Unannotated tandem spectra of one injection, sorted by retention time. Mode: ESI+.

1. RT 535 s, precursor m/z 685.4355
m/z 685.436;100, 184.075;20, 163.079;4, 609.401;4, 548.403;4, 440.200;4, 435.298;4, 607.459;4, 237.103;3, 361.280;3, 379.168;3, 318.174;3, 497.226;3, 179.029;3, 187.112;3, 351.424;3, 547.392;3, 362.185;3, 608.415;3, 387.279;2, 309.213;2, 281.138;2, 407.345;2, 86.097;2, 625.435;2, 270.146;2, 683.600;2, 619.372;2, 269.158;2, 314.173;2, 664.454;2, 552.358;2, 348.156;2, 342.122;2, 311.285;2

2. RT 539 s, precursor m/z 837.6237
m/z 184.073;100, 185.075;11, 651.518;6, 776.593;6, 835.662;6, 146.982;5, 653.544;5, 837.614;4, 361.271;4, 775.521;4, 650.527;4, 655.569;3, 835.595;3, 834.596;3, 203.180;3, 654.576;3, 779.625;3, 833.591;3, 371.369;2, 576.493;2, 125.003;2, 653.609;2, 776.519;2

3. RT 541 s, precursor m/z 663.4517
m/z 184.075;100, 495.265;68, 551.333;48, 439.202;34, 607.408;23, 496.269;19, 185.077;16, 497.267;15, 380.251;13, 552.329;12, 383.137;11, 551.406;11, 451.289;10, 351.212;9, 661.389;9, 196.994;8, 335.120;8, 575.487;8, 251.119;7, 257.218;7, 361.275;7, 159.117;7, 553.357;7, 123.097;7, 495.327;6, 390.251;6, 127.094;6, 196.108;6, 441.214;6, 255.119;5, 523.500;5, 603.396;5, 204.031;5, 304.152;5, 525.427;5, 553.323;5

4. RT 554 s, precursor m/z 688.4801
m/z 184.073;100, 686.434;28, 233.171;15, 685.442;14, 327.140;12, 686.510;11, 263.114;11, 173.121;10, 157.130;10, 627.423;10, 371.121;10, 424.342;10, 559.396;9, 679.454;9, 277.133;7, 617.480;7, 647.673;7, 389.283;7, 291.214;6, 390.268;6, 488.135;6, 273.161;6, 367.271;6, 448.294;6, 548.520;6, 425.221;6, 545.365;6

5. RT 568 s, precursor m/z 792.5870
m/z 184.075;100, 605.549;33, 606.553;13, 792.590;13, 733.518;12, 185.077;7, 735.527;5, 734.514;5, 607.553;4, 587.539;2, 146.984;2, 186.080;2

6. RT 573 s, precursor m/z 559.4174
m/z 177.088;100, 193.120;31, 281.172;15, 310.212;15, 413.288;11, 178.096;11, 249.143;8, 223.134;7, 338.237;7, 191.101;7, 470.469;6, 224.063;6, 151.151;5, 237.150;5, 207.135;5, 497.425;5, 107.099;5, 442.320;5, 391.245;5, 189.130;5, 337.218;5, 461.365;4, 93.070;4, 339.244;4, 219.096;4, 192.114;4, 199.098;4, 414.291;3

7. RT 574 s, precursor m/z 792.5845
m/z 184.074;100, 605.549;27, 606.550;13, 733.516;9, 792.589;8, 607.556;5, 734.518;4, 735.522;4, 185.079;3, 587.537;3, 146.982;2, 609.517;2

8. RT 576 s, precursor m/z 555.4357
m/z 236.130;100, 181.124;62, 208.134;26, 182.127;16, 197.082;13, 254.136;13, 237.132;12, 253.126;11, 163.113;10, 234.114;10, 209.139;7, 226.144;5, 221.082;5, 175.078;5, 247.172;5, 153.186;5, 191.105;5, 179.115;4, 246.151;4, 221.120;4, 135.174;4, 239.060;4, 446.259;4, 249.143;4, 150.125;4, 162.127;4, 187.146;4, 256.164;4, 355.186;4, 152.070;4, 277.142;4, 147.079;4, 245.194;4, 151.043;4, 210.139;3, 252.122;3

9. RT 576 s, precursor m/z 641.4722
m/z 280.155;100, 234.149;60, 281.157;36, 477.313;32, 262.145;31, 278.133;15, 296.148;13, 148.115;12, 224.151;12, 207.143;11, 182.090;10, 235.145;10, 478.335;10, 216.139;9, 282.168;9, 639.435;9, 304.155;8, 322.173;7, 208.100;7, 176.147;7, 305.169;6, 244.129;6, 286.180;6, 174.093;6, 204.088;6, 510.451;6, 356.169;6, 250.258;6, 236.132;5, 265.254;5, 187.115;5, 272.161;5, 408.266;5, 530.339;5, 308.188;5, 584.399;5

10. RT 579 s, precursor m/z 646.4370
m/z 586.405;100, 474.282;58, 526.377;41, 235.130;36, 280.157;26, 184.069;24, 644.411;23, 475.285;21, 414.267;18, 119.085;17, 568.418;17, 534.314;16, 121.092;15, 159.081;14, 165.096;13, 150.123;13, 277.215;13, 233.115;12, 282.167;12, 216.160;11, 234.140;11, 257.094;11, 216.135;11, 431.337;11, 457.285;11, 278.142;11, 362.149;11, 177.103;10, 165.051;10, 189.125;10, 263.180;10, 281.155;10, 298.105;10, 588.534;9, 557.317;9, 228.108;9

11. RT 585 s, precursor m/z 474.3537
m/z 361.190;100, 305.130;95, 474.350;54, 249.064;53, 362.192;45, 362.224;18, 250.072;14, 417.265;13, 306.129;11, 363.222;8, 337.282;7, 184.073;7, 155.066;6, 190.997;6, 250.115;6, 97.068;6, 174.037;4

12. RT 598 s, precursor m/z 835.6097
m/z 184.074;100, 185.077;12, 832.573;11, 171.116;11, 775.509;9, 653.540;8, 773.547;8, 512.506;8, 649.514;7, 651.537;7, 831.599;7, 107.087;7, 649.561;7, 173.148;6, 361.276;6, 655.521;6, 86.107;6, 124.123;6, 302.316;5, 303.314;5, 390.303;5, 747.475;5, 778.594;5, 650.499;5, 793.511;5, 779.500;5, 153.127;5, 471.278;5, 655.573;5, 772.479;5, 362.289;4, 475.381;4, 505.331;4, 165.162;4, 398.280;4, 674.645;4

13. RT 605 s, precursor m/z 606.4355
m/z 322.164;100, 276.157;44, 434.290;28, 323.166;16, 435.295;11, 304.152;11, 217.128;8, 388.288;8, 546.421;8, 277.161;7, 263.128;6, 280.150;6, 235.142;5, 548.424;5, 148.082;5, 322.294;5, 322.245;4, 254.175;4, 305.156;4, 133.102;4, 207.141;4, 286.144;4, 436.302;3, 249.165;3, 587.530;3, 262.159;3, 547.410;3, 246.125;3, 277.192;3, 324.172;3, 561.446;3, 157.099;3, 189.126;3, 232.166;3, 240.142;3, 416.282;3

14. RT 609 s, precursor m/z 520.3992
m/z 250.145;100, 520.393;41, 278.141;33, 296.147;26, 408.273;22, 191.108;19, 297.146;15, 409.281;15, 190.124;12, 149.099;11, 279.149;10, 251.149;10, 232.133;8, 161.137;8, 237.111;8, 98.027;7, 254.140;6, 184.073;6, 145.099;6, 209.113;6, 482.419;6, 133.101;6, 194.078;5, 97.067;5, 195.105;5, 219.103;5, 362.260;5, 103.057;5, 184.093;5, 326.278;5, 431.255;5, 177.091;4, 443.317;4, 233.134;4, 146.979;4

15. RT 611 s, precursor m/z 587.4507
m/z 177.089;100, 193.121;63, 309.201;39, 337.233;29, 441.311;21, 281.168;21, 193.048;18, 469.353;17, 165.054;13, 179.099;11, 338.236;9, 221.116;8, 207.135;7, 194.128;7, 178.093;7, 192.104;6, 122.067;6, 111.047;6, 191.100;6, 237.148;6, 585.286;6, 381.249;5, 229.072;5, 237.074;5, 479.250;5, 325.239;5, 405.273;5, 138.058;5, 211.059;5, 529.367;5

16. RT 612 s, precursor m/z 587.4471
m/z 177.090;100, 193.120;56, 337.249;18, 309.198;16, 281.171;15, 441.315;13, 178.090;11, 211.062;9, 284.285;8, 442.322;7, 165.056;7, 193.048;6, 183.065;6, 282.280;5, 382.257;5, 208.140;5, 213.067;5, 177.121;5, 391.279;5, 325.190;5, 191.104;4, 310.212;4, 353.228;4, 409.291;4, 335.216;4

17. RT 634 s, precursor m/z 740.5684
m/z 184.074;100, 740.569;66, 683.505;14, 537.523;11, 559.499;8, 185.077;7, 601.519;6, 599.650;6, 603.540;5, 682.496;5, 259.241;5, 719.501;5, 681.468;4, 124.019;4, 737.580;4, 601.602;4, 104.111;4, 738.464;3, 738.576;3

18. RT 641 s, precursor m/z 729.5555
m/z 184.072;100, 339.292;18, 185.073;14, 340.291;6, 364.263;6, 135.126;5, 585.510;5, 587.532;5, 221.135;4, 586.330;4, 544.510;4, 588.538;4, 306.280;4, 683.490;3, 295.318;3, 460.276;3, 727.453;3, 279.269;3, 339.251;3, 668.506;3, 584.534;3, 280.259;3, 339.195;3, 363.286;3, 137.094;2

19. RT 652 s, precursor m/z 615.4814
m/z 177.090;100, 337.231;20, 309.204;16, 193.122;14, 469.333;9, 249.153;9, 237.153;7, 178.093;7, 338.236;5, 178.125;5, 104.109;5, 194.121;5, 221.116;5, 264.262;3, 497.388;3

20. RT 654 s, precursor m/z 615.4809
m/z 177.090;100, 193.120;41, 469.349;21, 337.231;19, 309.221;14, 497.379;13, 338.232;10, 353.280;9, 178.088;9, 151.079;9, 470.352;8, 327.229;7, 195.097;6, 194.116;6, 469.925;6, 265.179;6, 383.275;5, 169.092;5, 238.150;5, 163.070;5

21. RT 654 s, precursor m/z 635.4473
m/z 635.452;100, 523.315;19, 524.339;10, 328.207;8, 633.437;7, 165.116;7, 521.306;6, 184.073;5, 123.045;5

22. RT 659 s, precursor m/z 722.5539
m/z 722.553;100, 184.075;67, 720.586;6, 185.075;2, 186.078;2, 585.523;2, 317.122;2, 664.471;2, 175.117;2, 583.509;1

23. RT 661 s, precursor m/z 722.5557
m/z 722.556;100, 184.074;62, 185.077;6, 720.587;4, 681.488;2, 125.001;2, 361.271;2, 164.010;2, 86.100;2, 583.518;2, 386.243;1

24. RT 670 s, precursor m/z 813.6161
m/z 184.074;100, 810.609;16, 627.525;8, 146.979;7, 208.004;6, 755.498;6, 606.559;6, 206.126;4, 752.485;4, 605.560;4, 810.665;4, 125.005;4, 164.008;4, 813.622;4, 185.079;4, 264.284;4, 752.554;3, 208.041;3, 751.531;3, 463.225;3, 811.617;3, 796.556;3, 455.220;3, 607.561;3, 625.503;3, 531.425;3, 626.534;3, 551.515;3, 631.509;3, 164.994;3, 627.595;3, 337.277;2

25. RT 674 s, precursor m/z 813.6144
m/z 184.074;100, 810.602;14, 207.998;10, 751.527;10, 811.605;9, 759.532;9, 146.979;7, 809.584;6, 147.015;5, 628.533;5, 337.292;5, 344.895;5, 376.293;4, 526.330;4, 627.519;4, 625.524;4, 757.537;4, 149.146;4, 752.531;4, 524.275;4, 813.615;4, 615.635;3, 591.390;3, 103.042;3, 626.529;3, 755.597;3, 186.080;3, 399.205;3, 544.444;3, 753.530;3, 778.538;3, 605.543;3, 810.735;3, 461.246;3, 273.146;3, 173.104;3

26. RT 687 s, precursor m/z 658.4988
m/z 658.498;100, 656.487;39, 544.359;19, 545.352;15, 547.375;12, 177.112;8, 387.171;7, 311.175;7, 546.368;7, 433.220;6, 191.122;6, 282.140;6, 379.178;5, 307.301;5, 525.278;5, 468.378;5, 500.373;5, 291.146;5, 432.247;4, 389.250;4, 371.265;4, 221.111;4, 298.130;4, 294.313;4, 414.344;4, 641.507;4

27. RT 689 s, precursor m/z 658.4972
m/z 658.498;100, 656.483;37, 546.370;25, 656.595;10, 227.093;8, 544.352;8, 432.233;7, 225.078;7, 655.477;7, 547.376;6, 357.226;6, 283.116;6, 226.175;6, 370.328;5, 207.087;5, 434.246;5, 243.092;5, 293.166;5, 545.357;5, 365.179;4, 624.566;4, 197.081;4, 264.120;4, 211.084;4, 459.406;3, 433.250;3, 300.303;3, 190.133;3, 353.182;3

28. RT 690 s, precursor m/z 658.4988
m/z 658.503;100, 546.376;32, 434.260;8, 656.479;7, 547.372;5, 416.240;5, 225.075;4, 237.146;4, 126.095;4, 183.103;3, 177.116;3, 227.101;3, 283.134;3, 104.108;3, 153.048;3, 283.256;3, 184.074;3, 544.356;3, 225.107;3, 225.199;3, 266.131;2, 656.571;2, 501.402;2, 307.258;2, 599.523;2, 320.114;2, 123.077;2, 495.430;2, 354.193;2, 507.426;2, 265.113;2, 545.358;2, 315.205;2, 433.220;2, 617.403;2

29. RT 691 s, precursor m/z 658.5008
m/z 658.500;100, 546.383;18, 547.378;14, 264.115;5, 242.061;5, 265.125;4, 99.048;4, 225.082;4, 656.485;4, 151.154;3, 434.280;3, 433.238;3, 227.086;3, 335.187;3, 186.157;3, 370.247;2, 434.248;2, 307.198;2, 371.212;2, 449.362;2, 435.252;2, 394.463;2, 360.326;2

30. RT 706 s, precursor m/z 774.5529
m/z 184.075;100, 164.006;11, 772.525;11, 385.275;10, 146.985;9, 133.102;9, 145.995;8, 724.501;7, 727.787;7, 414.273;6, 770.577;6, 597.498;6, 197.122;5, 634.525;5, 772.628;5, 742.586;5, 605.557;5, 771.569;5, 185.070;5, 633.513;5

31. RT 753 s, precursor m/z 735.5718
m/z 184.072;100, 391.256;25, 521.406;11, 409.266;11, 733.560;9, 185.075;9, 218.133;9, 186.075;8, 340.285;8, 393.286;8, 451.299;7, 157.088;7, 605.475;7, 694.520;6, 624.459;6, 359.251;6, 533.483;6, 392.247;6, 669.529;6, 179.988;6, 441.230;6, 651.525;6, 330.275;5, 649.464;5, 561.508;5

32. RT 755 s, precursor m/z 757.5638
m/z 184.075;100, 757.555;18, 697.488;8, 339.290;7, 146.981;6, 185.076;5, 419.320;4, 614.570;4, 571.461;4, 166.001;4, 753.553;4, 147.010;4, 698.481;3, 169.193;3, 613.561;3, 246.230;3, 755.593;3, 731.483;3, 307.113;3, 754.673;3

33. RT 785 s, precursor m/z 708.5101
m/z 551.331;100, 495.258;66, 663.453;54, 607.395;52, 184.073;41, 608.389;38, 552.335;35, 665.460;27, 609.397;20, 496.270;15, 664.450;13, 607.691;11, 553.331;9, 363.275;9, 706.954;8, 551.610;7, 262.003;7, 447.204;7, 247.124;6, 577.360;6, 706.558;5, 552.201;5, 565.519;5

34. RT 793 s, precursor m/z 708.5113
m/z 607.389;100, 663.454;67, 184.073;65, 551.329;52, 495.265;43, 664.457;42, 552.328;31, 608.401;17, 496.266;13, 665.458;7, 553.336;6, 708.501;6, 185.082;5, 439.203;4, 609.391;4, 420.218;4, 497.266;4, 609.426;4, 283.020;3, 565.541;3, 706.597;3, 652.454;3, 691.428;3, 363.215;3, 608.536;3, 664.593;3, 310.995;3, 226.945;2, 565.491;2, 399.186;2, 528.465;2, 391.198;2, 614.460;2, 667.475;2, 335.186;2, 552.442;2

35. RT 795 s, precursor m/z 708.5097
m/z 184.074;100, 607.389;90, 551.328;70, 663.453;70, 495.267;49, 664.458;31, 608.388;28, 552.334;21, 226.953;11, 496.264;9, 705.530;7, 439.201;6, 185.076;6, 706.564;6, 497.272;5, 665.464;5, 423.300;5, 609.406;4, 477.249;4, 608.448;4, 202.111;4, 253.173;4, 181.090;4, 241.203;4, 199.093;4, 529.785;4, 667.631;4, 314.269;4, 216.920;4, 569.337;4, 607.482;4, 440.227;4, 439.255;3, 448.310;3, 333.153;3, 186.201;3

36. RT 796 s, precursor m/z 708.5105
m/z 184.074;100, 663.454;14, 551.332;13, 185.076;12, 495.262;8, 607.398;8, 706.555;5, 664.451;5, 609.400;4, 439.200;4, 552.376;4, 309.112;3, 495.299;3, 665.457;3, 513.255;3, 552.326;3, 608.396;3, 119.088;3, 705.589;3, 572.510;3, 523.476;3, 564.528;3, 487.246;2, 551.464;2, 186.079;2, 521.488;2, 216.927;2, 260.110;2, 307.182;2, 291.144;2

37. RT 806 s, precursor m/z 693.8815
m/z 693.881;100, 136.079;14, 217.136;11, 215.140;11, 665.186;11, 101.074;9, 691.773;9, 619.326;8, 629.675;8, 185.094;8, 665.030;8, 131.087;8, 278.144;8, 555.079;7, 629.340;7, 264.262;7, 630.974;7, 659.628;7, 659.091;7, 185.166;7, 594.627;7, 282.151;6, 113.078;6, 379.030;6, 652.771;6, 657.375;6, 593.312;6, 233.162;6, 668.360;6, 312.190;6, 510.231;6, 633.328;6, 638.158;6, 691.108;6, 416.802;6, 444.233;6

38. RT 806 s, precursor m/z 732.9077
m/z 732.905;100, 184.073;82, 392.291;20, 175.119;19, 339.292;17, 544.327;14, 731.058;10, 729.387;10, 590.548;9, 374.189;8, 720.925;8, 466.736;8, 694.996;8, 728.876;7, 591.569;7, 730.564;7, 665.047;7, 147.049;7, 690.981;7, 720.858;7, 631.039;7, 545.323;7, 120.083;7, 429.262;6, 730.373;6, 724.552;6, 207.110;6, 623.789;6, 635.012;6, 170.065;6, 693.167;6, 234.166;6, 265.116;6, 418.307;6, 640.290;6, 708.838;6

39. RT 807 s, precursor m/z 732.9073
m/z 732.907;100, 184.074;39, 339.286;17, 729.149;8, 544.833;6, 589.555;6, 607.538;6, 629.334;5, 217.135;5, 591.546;5, 185.075;5, 393.295;5, 120.081;5, 340.289;5, 728.402;5, 129.102;4, 622.020;4, 730.272;4, 668.724;4, 716.964;4, 136.075;4, 392.309;4, 599.116;4, 251.105;4, 637.085;4, 665.380;4, 727.945;4, 730.529;4, 592.567;4, 725.387;4, 338.275;4, 659.501;4, 519.580;4, 718.149;4, 616.396;4, 725.137;4

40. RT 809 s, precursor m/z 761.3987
m/z 184.074;100, 577.521;49, 586.524;27, 503.268;27, 738.719;15, 187.145;15, 720.606;15, 662.497;14, 735.115;14, 720.409;14, 726.384;14, 719.559;14, 731.423;14, 648.720;13, 231.110;13, 602.352;13, 759.055;13, 215.140;13, 740.476;12, 722.861;12, 120.089;12, 559.254;12, 709.333;12, 708.311;12, 710.891;12, 395.728;12, 653.846;12, 244.135;12, 337.167;11, 136.078;11, 304.109;11, 606.550;11, 694.560;11, 679.308;11

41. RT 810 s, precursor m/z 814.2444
m/z 184.074;100, 812.693;18, 631.560;16, 629.545;15, 811.095;15, 767.226;14, 704.009;13, 493.738;13, 341.301;12, 605.549;12, 627.546;12, 812.631;12, 337.270;11, 456.724;11, 166.089;11, 157.145;11, 339.294;11, 207.091;11, 307.937;10, 792.616;10, 811.665;10, 203.196;10, 810.614;10, 367.134;10, 632.323;10, 720.721;10, 426.678;10, 458.768;9, 777.762;9, 812.252;9, 658.240;9, 602.759;9, 732.895;9, 489.187;9, 616.407;9, 562.268;9

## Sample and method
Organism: Homo sapiens
MS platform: maXis
Material: sputum
Method: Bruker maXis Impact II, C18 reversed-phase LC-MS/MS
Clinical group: cystic fibrosis
Extract: ethyl acetate and methanol
Dataset: Longitudinal CF Sputum Samples
Tags: Cystic Fibrosis
